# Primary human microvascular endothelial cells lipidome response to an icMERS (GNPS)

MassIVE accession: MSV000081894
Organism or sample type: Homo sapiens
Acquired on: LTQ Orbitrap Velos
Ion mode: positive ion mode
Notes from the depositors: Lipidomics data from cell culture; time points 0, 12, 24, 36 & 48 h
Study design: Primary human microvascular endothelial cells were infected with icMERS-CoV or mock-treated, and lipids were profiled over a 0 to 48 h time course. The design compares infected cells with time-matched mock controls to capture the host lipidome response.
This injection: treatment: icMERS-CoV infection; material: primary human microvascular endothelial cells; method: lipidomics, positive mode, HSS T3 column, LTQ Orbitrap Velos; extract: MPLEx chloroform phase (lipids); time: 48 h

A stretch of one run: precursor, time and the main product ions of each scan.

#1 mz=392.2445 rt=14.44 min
375.0013 (3), 374.2642 (90), 364.2456 (6), 363.2816 (4), 309.1835 (13), 308.1969 (99), 307.2270 (100), 306.2527 (33), 290.2122 (17), 289.1833 (6), 262.2057 (1), 225.1906 (1), 224.1228 (4), 223.1205 (2), 171.1709 (1)

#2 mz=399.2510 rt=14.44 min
299.1601 (31), 296.2932 (3), 255.1548 (2), 255.1183 (3), 243.0983 (4), 225.0879 (2), 199.0720 (100), 149.0584 (1), 143.0097 (14), 139.0720 (1), 124.9991 (3), 101.0953 (10), 98.9834 (4)

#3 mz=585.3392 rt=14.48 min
585.3353 (39), 538.3354 (3), 453.2939 (2), 416.2264 (3), 397.2314 (4), 371.2162 (78), 331.1854 (5), 324.2156 (13), 298.2000 (4), 255.1586 (2), 242.1380 (5), 216.1224 (100), 202.1068 (11), 176.0912 (5), 162.0753 (1), 159.0647 (4), 125.0956 (1), 123.1164 (29), 115.0385 (3), 102.0907 (1)

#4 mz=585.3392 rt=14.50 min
568.4305 (1), 567.5710 (1), 538.4591 (10), 453.3169 (4), 416.1729 (3), 397.3210 (2), 371.2625 (100), 331.2528 (4), 324.3362 (2), 298.1803 (8), 255.1545 (2), 242.1934 (1), 216.0912 (59), 202.1846 (1), 159.0704 (3), 123.0915 (2)

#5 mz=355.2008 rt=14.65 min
338.3029 (4), 337.2404 (27), 327.2611 (3), 321.2679 (1), 320.3727 (2), 319.3186 (6), 309.3378 (6), 299.8455 (1), 299.1086 (50), 297.1516 (3), 295.3232 (4), 287.7170 (3), 287.0594 (100), 285.2527 (2), 281.2294 (15), 267.2040 (3), 255.1455 (1), 249.2533 (1), 243.1520 (1), 239.1988 (3), 233.2208 (2), 231.0758 (19), 219.1326 (2), 214.2690 (1), 209.2484 (1), 199.0637 (1), 197.1806 (5), 183.2176 (3), 181.1205 (1), 177.1958 (1), 171.1502 (2), 155.1595 (1), 149.1221 (1), 140.1855 (2), 138.1564 (2), 99.0751 (4)

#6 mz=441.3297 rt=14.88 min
424.3351 (11), 423.3109 (22), 406.4600 (2), 405.3986 (3), 397.3090 (2), 396.2446 (4), 395.2773 (3), 385.3033 (6), 383.2586 (4), 381.3932 (8), 378.3579 (3), 367.3188 (5), 365.1020 (2), 351.2869 (2), 339.2892 (2), 338.1813 (2), 334.9026 (16), 325.3607 (2), 323.3095 (3), 315.1576 (100), 311.2640 (2), 309.3373 (5), 291.3234 (5), 283.2914 (2), 265.1753 (2), 255.1559 (4), 253.1573 (2), 251.2789 (2), 223.1774 (2), 221.1895 (2), 216.1740 (4), 209.1272 (3), 195.0904 (2), 181.0638 (2), 165.1432 (2), 133.1681 (3)

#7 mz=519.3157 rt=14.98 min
502.3394 (2), 501.3541 (7), 484.3369 (2), 483.3397 (100), 474.2964 (1), 461.3393 (3), 460.3300 (1), 459.3340 (1), 456.4110 (2), 453.4000 (6), 449.2079 (1), 445.2255 (1), 419.2179 (21), 407.2959 (1), 391.3822 (1), 389.2507 (1), 383.2261 (5), 379.2455 (2), 363.3486 (1), 302.2440 (2), 184.2257 (2)

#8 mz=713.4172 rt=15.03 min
705.6155 (1), 704.8148 (4), 696.6215 (3), 695.7214 (5), 683.6996 (1), 678.6769 (1), 655.6043 (2), 653.5146 (1), 650.1713 (1), 614.3868 (2), 613.3136 (8), 604.8507 (1), 582.4860 (8), 581.4507 (62), 539.4705 (1), 538.4517 (8), 525.4515 (2), 500.3734 (9), 499.3471 (76), 459.4291 (2), 417.3116 (2), 416.2549 (14), 367.3483 (3), 299.2499 (2), 298.2118 (58), 284.2368 (1), 255.1813 (1), 242.1408 (4), 217.1894 (4), 216.1127 (100), 202.1838 (1), 159.0385 (5)

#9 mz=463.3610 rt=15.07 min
463.3574 (100), 454.9237 (25), 454.2581 (16), 446.2866 (24), 445.3904 (94), 431.3767 (4), 427.3590 (10), 419.4005 (5), 418.4659 (10), 417.4781 (11), 407.1785 (30), 406.4393 (4), 405.3421 (45), 403.3791 (22), 401.3730 (5), 399.4441 (4), 389.2971 (10), 376.3632 (48), 375.4183 (5), 363.4064 (4), 361.0505 (7), 351.4032 (6), 347.3706 (4), 341.3621 (6), 337.2813 (4), 323.3125 (4), 303.2704 (4), 291.3381 (6), 289.2177 (4), 255.1711 (22), 247.0291 (4), 231.2129 (11), 209.1757 (9), 183.1236 (5), 149.1296 (4), 123.1180 (4)

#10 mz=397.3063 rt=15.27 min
380.2844 (4), 379.3171 (56), 361.3182 (6), 355.2570 (37), 352.3453 (2), 351.3487 (11), 341.1988 (6), 339.3904 (3), 337.1994 (7), 333.2264 (2), 323.2585 (4), 309.3012 (9), 297.2836 (2), 295.2666 (4), 291.3337 (4), 283.2340 (3), 281.2202 (3), 275.1891 (16), 271.1425 (100), 267.1888 (2), 257.1555 (3), 253.2595 (2), 247.2482 (2), 239.2043 (2), 231.1902 (3), 225.2733 (2), 219.1998 (3), 209.2100 (2), 207.2326 (2), 193.1907 (2), 171.2087 (2), 167.1182 (2), 151.0982 (2), 149.0787 (5), 135.1561 (2), 123.1369 (2)

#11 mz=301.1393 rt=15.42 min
284.3074 (9), 283.2075 (85), 273.1280 (19), 265.2592 (5), 264.1990 (9), 259.2083 (8), 257.1974 (6), 255.2428 (20), 245.2531 (25), 244.0111 (2), 243.1012 (22), 241.2627 (6), 240.2526 (18), 231.1804 (10), 229.2168 (6), 227.2305 (10), 217.1109 (100), 215.1943 (5), 213.2285 (6), 205.1588 (4), 203.1598 (9), 201.1358 (14), 199.2366 (4), 191.1524 (3), 189.1132 (23), 187.1543 (3), 179.2048 (16), 175.1669 (9), 173.1253 (9), 163.1854 (8), 161.2091 (8), 153.1209 (2), 149.0246 (23), 139.0906 (2), 135.1228 (11), 109.1155 (4)

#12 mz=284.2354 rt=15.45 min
268.0135 (1), 267.2381 (24), 266.2544 (100), 265.3133 (2), 252.1842 (1), 251.2051 (2), 249.1483 (4), 241.1705 (2), 238.2271 (4), 235.1967 (3), 228.2076 (5), 227.1049 (2), 225.2719 (4), 224.2551 (3), 220.1371 (2), 210.1116 (2), 206.2225 (4), 201.2549 (2), 200.1093 (2), 168.1952 (2), 152.0636 (2), 150.1182 (4), 149.1783 (2), 148.0793 (2), 141.1694 (2), 140.0065 (2), 123.1072 (5), 114.1256 (2)

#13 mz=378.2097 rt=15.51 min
363.2994 (5), 361.2830 (56), 360.2851 (100), 349.3192 (5), 346.3965 (9), 342.2306 (14), 333.3050 (35), 332.2999 (11), 328.3891 (6), 322.0657 (13), 318.3457 (7), 315.3600 (7), 304.2783 (22), 302.2941 (6), 293.1869 (8), 292.0967 (5), 275.1101 (5), 266.2702 (7), 234.9194 (5), 234.1788 (10), 227.1981 (9), 210.2481 (6), 207.1050 (6), 196.1458 (6), 156.9000 (10), 141.1024 (5), 137.1508 (5), 123.0437 (13), 121.0674 (6), 115.1145 (11), 113.1540 (13), 111.0664 (8), 109.0855 (6), 101.0670 (9), 99.0854 (20), 97.0743 (11)

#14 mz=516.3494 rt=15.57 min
508.4800 (4), 507.7209 (4), 499.3761 (76), 498.3462 (19), 482.3686 (2), 481.4016 (7), 480.4521 (1), 472.2833 (5), 471.3475 (100), 469.4342 (1), 461.3101 (2), 460.4813 (3), 458.4574 (1), 457.4435 (2), 453.3507 (4), 439.4539 (4), 431.2528 (3), 413.1039 (1), 404.4601 (14), 403.4196 (3), 387.3194 (4), 384.3492 (2), 377.3594 (8), 373.2516 (5), 360.2496 (1), 359.2557 (54), 349.2802 (1), 339.2337 (1), 337.1566 (1), 321.3217 (4), 277.1593 (4), 265.1753 (1), 235.2160 (2), 209.1049 (2), 165.1512 (2), 133.1515 (2)

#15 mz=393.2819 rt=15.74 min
393.2847 (17), 376.2656 (100), 375.2605 (50), 365.2904 (2), 357.3960 (3), 351.2045 (1), 348.2701 (1), 347.3481 (3), 337.3088 (3), 335.2957 (2), 333.3073 (2), 331.3573 (1), 323.1885 (1), 319.1723 (2), 309.2719 (2), 293.1700 (1), 281.1231 (4), 277.2584 (1), 271.1494 (5), 263.2946 (1), 251.2836 (1), 151.1234 (1), 149.0540 (3), 123.1620 (1)

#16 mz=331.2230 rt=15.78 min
314.3344 (2), 313.3032 (26), 303.2228 (9), 295.2113 (2), 287.3072 (4), 286.3354 (1), 285.2220 (4), 279.1205 (2), 275.2052 (4), 271.1743 (4), 262.1483 (3), 261.1653 (100), 257.2401 (2), 253.0789 (2), 247.1758 (6), 233.2452 (2), 229.2005 (5), 219.1761 (3), 217.1974 (1), 209.1808 (6), 205.0996 (6), 203.1328 (5), 191.2222 (4), 189.1809 (2), 177.1905 (1), 153.1634 (1), 149.1105 (5), 135.1255 (2), 109.1407 (2)

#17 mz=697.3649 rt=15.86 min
688.7836 (15), 687.9079 (2), 680.4088 (22), 679.6038 (16), 678.4973 (3), 669.5252 (8), 667.5337 (4), 666.9054 (2), 665.6862 (3), 662.5430 (7), 653.4312 (4), 652.5115 (4), 640.4048 (6), 639.3486 (100), 637.4664 (3), 634.6357 (3), 621.5609 (2), 620.6171 (2), 611.5108 (2), 610.4808 (6), 609.4192 (3), 599.6323 (3), 597.7580 (2), 595.3328 (11), 592.3798 (7), 591.1552 (27), 565.6271 (2), 547.4944 (2), 509.7093 (2), 447.3853 (2), 441.4021 (2), 401.2668 (2), 377.2446 (2), 355.2490 (3), 340.0398 (5), 323.3693 (18)

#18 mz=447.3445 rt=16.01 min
431.2076 (9), 430.3864 (17), 429.3092 (92), 419.3495 (4), 411.2771 (8), 403.4708 (4), 402.3082 (22), 401.3010 (4), 391.1558 (19), 389.3664 (13), 388.1973 (3), 387.2466 (9), 373.3616 (5), 371.3074 (4), 359.2958 (7), 347.2314 (3), 341.1840 (8), 335.2359 (9), 329.1087 (3), 310.2326 (3), 309.2465 (100), 307.1972 (28), 305.2014 (3), 292.2712 (8), 289.0890 (87), 250.9463 (6), 236.2958 (4), 233.1544 (3), 229.2229 (3), 220.1917 (18), 219.2391 (4), 177.0707 (3), 165.1097 (4), 149.0345 (9), 123.1620 (4), 99.0681 (10)

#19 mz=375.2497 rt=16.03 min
358.2659 (9), 357.2423 (13), 333.2673 (2), 332.3423 (2), 331.3424 (7), 330.3722 (4), 329.2404 (1), 319.1749 (3), 318.2007 (19), 317.2013 (16), 315.1673 (2), 302.2339 (4), 301.3008 (2), 293.2003 (8), 292.1671 (7), 291.2093 (100), 275.2891 (3), 274.1943 (66), 273.3395 (2), 259.1799 (32), 255.2376 (2), 253.2636 (1), 232.1157 (3), 217.1193 (5), 208.2246 (1), 163.2030 (1), 149.1436 (1), 123.0934 (1)

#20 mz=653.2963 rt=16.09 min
653.3040 (32), 636.3500 (1), 635.3439 (9), 598.2356 (6), 597.2352 (100), 579.2309 (7), 546.9910 (2), 542.1374 (1), 541.1572 (17), 523.2234 (1), 369.1225 (3)

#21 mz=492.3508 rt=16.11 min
483.9673 (10), 475.2601 (17), 474.2928 (13), 473.4503 (1), 464.4012 (1), 457.2991 (3), 456.3010 (4), 447.3465 (6), 436.0424 (2), 434.4109 (2), 433.5324 (1), 432.3641 (2), 418.2759 (1), 407.2943 (1), 406.1625 (2), 405.2610 (100), 404.3372 (3), 392.7620 (9), 380.2834 (32), 379.3582 (11), 364.2939 (4), 363.2733 (3), 362.3588 (3), 157.1796 (1), 123.1577 (1)

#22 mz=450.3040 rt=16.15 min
441.7659 (1), 435.3864 (1), 433.2344 (12), 432.3484 (26), 415.2771 (3), 414.3852 (2), 408.4037 (1), 407.3082 (1), 406.3121 (2), 405.2101 (100), 397.9303 (1), 395.1694 (9), 394.1057 (3), 393.2964 (3), 392.3308 (5), 390.3551 (2), 387.4635 (2), 377.2798 (1), 376.2998 (2), 365.3672 (1), 338.3921 (1), 332.0672 (1), 328.2886 (2), 309.1963 (1), 307.1508 (2), 306.1430 (1), 292.1357 (1), 291.3192 (2), 227.1446 (2), 204.1829 (1), 171.1888 (1), 169.1868 (2), 138.0712 (1), 121.1362 (1), 115.0657 (1), 99.1095 (2)

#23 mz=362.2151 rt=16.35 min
345.2083 (82), 344.2208 (100), 342.3820 (5), 334.8302 (9), 330.3336 (9), 327.3658 (9), 326.3220 (14), 317.2321 (9), 316.2842 (18), 308.2961 (20), 306.1963 (12), 299.2622 (7), 291.3158 (6), 290.3446 (5), 278.2333 (5), 275.2845 (5), 262.2584 (5), 260.2184 (6), 250.2001 (10), 241.1591 (5), 239.9016 (6), 232.1544 (8), 223.1845 (5), 222.1292 (10), 198.1823 (5), 167.1313 (7), 163.2058 (5), 157.1395 (9), 155.1230 (6), 150.1661 (5), 135.1282 (5), 123.1402 (11), 115.1318 (6), 113.1124 (17), 101.1340 (7), 97.1156 (16)

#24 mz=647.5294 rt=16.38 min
639.3736 (3), 631.6006 (3), 630.6606 (9), 629.5937 (19), 617.5170 (4), 611.4653 (2), 601.6370 (8), 600.5861 (30), 592.4998 (2), 591.4979 (2), 589.0743 (3), 587.6617 (1), 576.6846 (3), 573.5700 (2), 564.5713 (2), 563.4104 (6), 548.0011 (6), 547.0660 (11), 545.4924 (3), 539.7170 (2), 536.5015 (11), 535.5101 (100), 534.6700 (5), 526.4982 (10), 517.5088 (3), 509.4229 (7), 508.4569 (67), 505.2249 (1), 489.4417 (1), 488.5678 (3), 461.4778 (2), 460.4782 (3), 422.4854 (1), 414.2671 (2), 396.3766 (5), 140.1660 (3)

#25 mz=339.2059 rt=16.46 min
339.2088 (43), 321.2775 (30), 321.1849 (3), 303.2672 (4), 293.2823 (9), 285.2553 (1), 283.1444 (100), 275.2723 (2), 227.0822 (8), 217.1220 (5), 191.1789 (2), 189.1266 (3), 181.1587 (1), 179.1436 (1), 175.1111 (2), 165.1629 (2), 163.1474 (2), 151.1473 (5), 149.1319 (2), 149.0955 (2), 149.0591 (4), 140.1432 (1), 139.1117 (1), 137.1324 (1), 135.0798 (1), 127.1115 (1), 123.1162 (3), 121.1007 (2), 109.1006 (4), 97.1004 (1), 95.0849 (2)

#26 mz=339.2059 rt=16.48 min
322.3159 (3), 321.3124 (48), 304.3415 (1), 303.2821 (6), 293.2629 (8), 285.3564 (2), 283.1653 (100), 281.3034 (1), 279.2544 (2), 269.2537 (2), 265.2982 (2), 237.1994 (2), 217.1263 (3), 183.1075 (1), 123.1648 (1)

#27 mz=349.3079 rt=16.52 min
349.3062 (100), 331.2971 (5), 331.2625 (5), 291.2665 (3), 240.2669 (2), 237.1446 (5), 235.2418 (2), 233.2256 (2), 191.1781 (6), 191.1056 (2), 177.1627 (3), 167.1435 (3), 165.1631 (5), 163.1479 (4), 161.1318 (2), 151.1475 (12), 149.1316 (9), 149.0592 (7), 147.1162 (3), 137.1319 (10), 135.1166 (4), 135.0792 (2), 133.1004 (3), 127.1110 (2), 125.1315 (3), 125.0954 (7), 123.1161 (15), 123.0795 (5), 121.1007 (5), 119.0850 (5), 111.1161 (7), 109.1004 (21), 107.0846 (3), 97.1002 (4), 97.0640 (7), 95.0847 (8)

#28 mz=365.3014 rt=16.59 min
351.2731 (3), 349.2528 (45), 348.3221 (100), 338.3263 (10), 336.4028 (4), 334.3608 (3), 331.3740 (4), 330.3948 (17), 324.2985 (3), 323.1708 (3), 322.3024 (5), 321.2961 (4), 311.1797 (4), 310.3412 (4), 309.2226 (2), 308.3172 (9), 307.2557 (3), 306.3444 (5), 305.3553 (3), 304.2180 (3), 303.2960 (4), 297.2371 (20), 295.2745 (3), 282.2565 (4), 278.2649 (5), 254.2328 (5), 245.0670 (3), 225.2493 (3), 222.1750 (3), 217.2091 (3), 212.2713 (4), 179.1530 (3), 168.1638 (3), 167.1852 (3), 149.1077 (4), 123.1656 (9)

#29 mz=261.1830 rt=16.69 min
245.2096 (2), 244.2036 (12), 243.2007 (100), 233.2346 (13), 226.2655 (2), 219.2024 (9), 217.2182 (18), 215.2077 (8), 205.1437 (25), 203.2503 (14), 201.1930 (12), 198.0912 (2), 197.1548 (2), 191.1637 (35), 190.1262 (2), 189.2219 (4), 187.2180 (7), 183.1197 (2), 177.1134 (38), 175.2197 (5), 173.2221 (2), 170.1961 (2), 165.1023 (2), 161.0987 (6), 159.1551 (4), 155.1777 (6), 149.0842 (25), 147.0748 (2), 139.1665 (5), 138.1239 (1), 135.1739 (10), 123.1355 (6), 119.1369 (2), 109.1489 (7), 107.0897 (6), 99.1379 (3)

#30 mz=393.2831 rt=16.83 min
376.2801 (100), 375.3294 (39), 365.2896 (1), 357.2898 (3), 347.3195 (2), 337.1288 (3), 335.2479 (3), 333.3520 (2), 309.2712 (3), 291.2308 (1), 281.1905 (2), 271.2586 (3), 263.1531 (2), 149.1669 (2), 123.1028 (1)

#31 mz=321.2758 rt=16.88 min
304.3412 (9), 303.2792 (100), 285.2961 (17), 279.3467 (5), 277.3213 (2), 275.2708 (9), 265.2865 (10), 261.3016 (8), 251.2124 (7), 247.2258 (6), 237.2992 (11), 217.2475 (2), 215.2312 (3), 209.1280 (39), 205.1969 (7), 201.2080 (2), 195.2303 (7), 193.1300 (5), 191.2373 (5), 183.2253 (5), 181.0139 (5), 179.1689 (7), 177.1649 (6), 169.1303 (3), 167.2122 (6), 165.1813 (8), 163.0899 (11), 153.1588 (4), 149.0666 (10), 139.1858 (3), 137.1654 (7), 123.1402 (9), 121.1527 (5), 113.0987 (3), 109.0800 (6), 99.0615 (2)

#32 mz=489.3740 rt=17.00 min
480.8025 (8), 474.4260 (7), 472.4188 (15), 471.3817 (31), 453.4089 (3), 433.3215 (13), 431.5103 (4), 429.3947 (4), 404.3728 (5), 392.8570 (3), 383.1340 (73), 378.2716 (5), 377.2755 (100), 369.1884 (51), 367.2863 (4), 351.3563 (9), 349.1875 (4), 335.2973 (8), 293.0924 (47), 265.1611 (21), 263.1298 (6), 255.3106 (4), 247.1707 (16), 233.1059 (14), 231.1114 (6), 229.1313 (23), 225.2191 (3), 209.1709 (12), 207.1341 (6), 203.0985 (8), 185.1008 (8), 173.1313 (3), 157.0753 (3), 119.0360 (18), 111.0645 (3), 105.0535 (33)

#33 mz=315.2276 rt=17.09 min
298.2635 (23), 297.2613 (100), 287.3286 (14), 279.2305 (5), 273.1371 (10), 269.0394 (12), 263.8718 (10), 259.2831 (29), 257.1896 (10), 255.2574 (9), 245.2495 (16), 243.2447 (4), 241.1373 (5), 234.1466 (3), 233.2834 (12), 231.2718 (18), 229.1108 (4), 227.1157 (6), 217.1651 (9), 215.1943 (5), 209.1384 (10), 203.1266 (16), 201.2104 (5), 193.2090 (12), 191.1515 (10), 189.1192 (8), 187.1218 (5), 181.1341 (5), 177.1952 (7), 173.1609 (4), 165.1672 (14), 163.1655 (6), 149.0862 (33), 135.1807 (11), 133.1496 (15), 117.1416 (37)

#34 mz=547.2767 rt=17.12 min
540.4517 (26), 539.8421 (100), 537.3009 (13), 531.4036 (53), 530.4915 (30), 529.8706 (7), 518.5166 (4), 517.8814 (7), 516.5596 (3), 513.3726 (7), 512.4601 (2), 503.4380 (8), 502.4774 (4), 492.5378 (4), 490.4686 (6), 489.3298 (7), 488.4091 (4), 485.4030 (6), 475.4156 (4), 474.4626 (3), 472.4106 (2), 462.3927 (27), 461.3864 (27), 443.4271 (4), 442.7964 (3), 436.3536 (49), 435.3452 (18), 350.2877 (4), 349.3594 (9), 335.9384 (3), 294.2108 (2), 281.3001 (4), 274.1466 (2), 256.2851 (3), 255.2310 (20), 231.2326 (4)

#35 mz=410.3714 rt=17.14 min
393.3667 (57), 392.3177 (100), 378.3847 (4), 375.3105 (6), 374.3439 (8), 369.1913 (15), 365.3761 (12), 354.8124 (3), 353.9860 (2), 353.1900 (3), 352.3476 (11), 351.4199 (7), 349.6973 (3), 347.3534 (5), 346.4275 (4), 337.3625 (2), 327.2900 (2), 326.1598 (3), 325.0658 (2), 307.9553 (3), 304.2418 (3), 296.3251 (4), 289.2044 (9), 288.3065 (4), 284.2430 (2), 283.1776 (2), 281.2610 (3), 267.1831 (3), 255.2840 (3), 250.2113 (9), 247.2920 (3), 233.1426 (2), 221.1858 (3), 149.0686 (3), 148.1384 (3), 123.1458 (5)

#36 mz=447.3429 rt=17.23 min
447.3399 (100), 429.3348 (8), 402.2376 (5), 391.1767 (5), 389.2968 (7), 343.3828 (4), 264.0331 (3), 223.1668 (4), 170.9038 (4), 163.1113 (5), 161.0950 (8), 151.1481 (4), 149.1316 (4), 149.0587 (9), 149.0228 (31), 123.1161 (10), 123.0799 (8), 105.0328 (7), 95.0845 (5), 91.0535 (22)

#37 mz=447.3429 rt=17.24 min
431.2261 (15), 430.3585 (21), 429.3723 (100), 419.2292 (7), 415.3177 (4), 412.3246 (8), 411.4949 (8), 402.2437 (23), 401.3754 (11), 391.2264 (28), 390.3447 (4), 389.3695 (15), 387.4008 (8), 384.3062 (8), 383.4683 (4), 373.2806 (11), 371.3988 (4), 362.2670 (4), 359.3247 (5), 345.3156 (4), 341.2347 (6), 335.2525 (4), 325.2323 (4), 321.2168 (6), 315.2982 (4), 307.3041 (29), 306.3358 (4), 289.2430 (66), 277.3163 (4), 275.3129 (4), 251.2776 (5), 233.0890 (5), 231.0979 (4), 163.1824 (4), 149.0778 (6), 141.1320 (74)

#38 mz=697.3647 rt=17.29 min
689.2458 (7), 682.6028 (2), 680.5361 (12), 679.8242 (16), 679.0007 (5), 669.4979 (7), 667.5230 (2), 653.2243 (2), 652.5165 (2), 651.6770 (1), 641.4927 (1), 640.3367 (3), 639.3708 (100), 637.6107 (2), 621.6183 (1), 616.5715 (1), 612.6104 (1), 611.4802 (1), 610.6959 (2), 603.4693 (2), 599.6625 (2), 598.5427 (1), 592.4906 (3), 591.1453 (23), 574.3643 (1), 567.6151 (2), 565.4196 (6), 504.3921 (2), 503.2842 (1), 451.3754 (1), 441.3319 (1), 381.3683 (1), 355.2343 (3), 339.9977 (5), 335.2609 (1), 323.3799 (13)

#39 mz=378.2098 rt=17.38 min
361.3244 (32), 360.3291 (100), 350.3876 (9), 346.3226 (5), 343.2739 (9), 342.3513 (4), 336.3291 (8), 334.3664 (5), 333.3392 (11), 332.3237 (5), 322.2651 (10), 318.3670 (5), 315.1863 (7), 305.1493 (7), 304.2298 (4), 293.2636 (5), 268.3138 (5), 266.2966 (7), 262.1998 (4), 250.1918 (5), 248.2229 (7), 233.9456 (7), 227.2810 (5), 224.2808 (4), 215.1278 (5), 196.0137 (4), 195.1641 (4), 149.1558 (5), 141.1638 (4), 123.1287 (5), 115.1272 (6), 113.1465 (6), 109.1415 (5), 99.1167 (8), 97.1092 (12), 95.1190 (7)

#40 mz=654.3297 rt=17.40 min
645.4695 (1), 639.3235 (1), 637.3344 (100), 636.4953 (18), 609.3771 (3), 599.2521 (6), 598.2319 (24), 597.6074 (4), 596.5206 (2), 594.3248 (1), 547.3975 (5), 546.0200 (2), 370.1246 (1)
